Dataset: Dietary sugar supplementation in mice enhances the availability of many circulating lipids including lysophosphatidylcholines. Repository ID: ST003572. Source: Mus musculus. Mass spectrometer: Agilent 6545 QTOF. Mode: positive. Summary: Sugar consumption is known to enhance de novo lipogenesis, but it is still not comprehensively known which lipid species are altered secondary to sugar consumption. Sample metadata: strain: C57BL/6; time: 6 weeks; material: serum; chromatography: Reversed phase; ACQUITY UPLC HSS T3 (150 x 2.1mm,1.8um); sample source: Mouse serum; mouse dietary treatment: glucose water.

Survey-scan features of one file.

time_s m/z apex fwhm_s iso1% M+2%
1467 175.1 8.9e3 6 14 11
1467 649.6 5.2e3 5 46 12
1467 203.2 3.2e3 7 22 -
1467 229.2 2.9e3 7 21 20
1468 193.2 2.3e3 6 22 12
1470 1320.2 2.9e3 9 102 -
1470 862.8 2.5e3 5 54 17
1471 692.6 2.0e5 6 46 8
1472 932.9 5.2e3 6 - -
1472 1002.9 2.5e3 5 65 22
1473 906.9 5.0e3 5 60 20
1473 976.9 2.5e3 5 65 22
1473 718.7 2.1e4 4 52 14
1473 397.4 1.1e4 5 28 5
1473 697.6 5.4e3 6 53 12
1473 933.9 3.8e3 5 31 -
1473 964.9 2.0e3 5 73 27
1473 958.9 2.0e3 6 80 -
1474 938.9 3.2e3 4 58 23
1476 383.4 1.4e4 2 - -
1478 680.6 2.8e4 4 43 11
1478 654.6 1.8e3 5 48 -
1478 383.4 2.5e4 4 26 -
1478 685.6 1.8e3 4 49 -
1480 706.7 2.6e3 6 67 17
1482 397.4 6.2e3 5 36 -
1482 864.8 4.5e3 4 57 17
1482 934.9 3.2e3 4 65 17
1482 960.9 2.5e3 4 69 25
1483 694.7 7.6e3 4 55 14
1483 1324.2 4.7e3 6 99 -
1483 890.9 4.0e3 5 60 23
1483 916.9 2.0e3 5 72 25
1485 668.6 3.3e5 5 49 9
1485 1319.2 2.8e3 4 98 -
1485 1023.0 1.8e3 5 24 -
1486 1020.0 4.1e4 5 72 20
1486 243.2 2.6e3 7 27 -
1486 257.2 2.4e3 6 - -
1486 215.2 2.2e3 7 20 -
1487 369.4 6.3e5 6 27 3
1487 161.1 7.6e3 7 16 -
1487 386.4 2.8e3 7 - -
1487 203.2 2.0e3 6 22 -
1487 287.3 1.8e3 7 29 -
1487 175.1 4.0e3 7 17 -
1487 259.2 1.8e3 7 - -
1489 642.6 7.0e3 5 47 10
1490 1298.2 2.0e3 5 113 -
1495 918.9 4.6e3 5 62 22
1495 989.0 2.8e3 5 65 29
1495 892.9 5.2e3 5 58 16
1495 682.7 2.9e3 5 53 -
1496 383.4 8.6e3 6 29 5
1496 962.9 3.7e3 5 69 22
1508 920.9 1.8e3 5 62 27
1509 369.4 8.2e3 6 26 -
1516 890.9 2.9e3 5 65 19
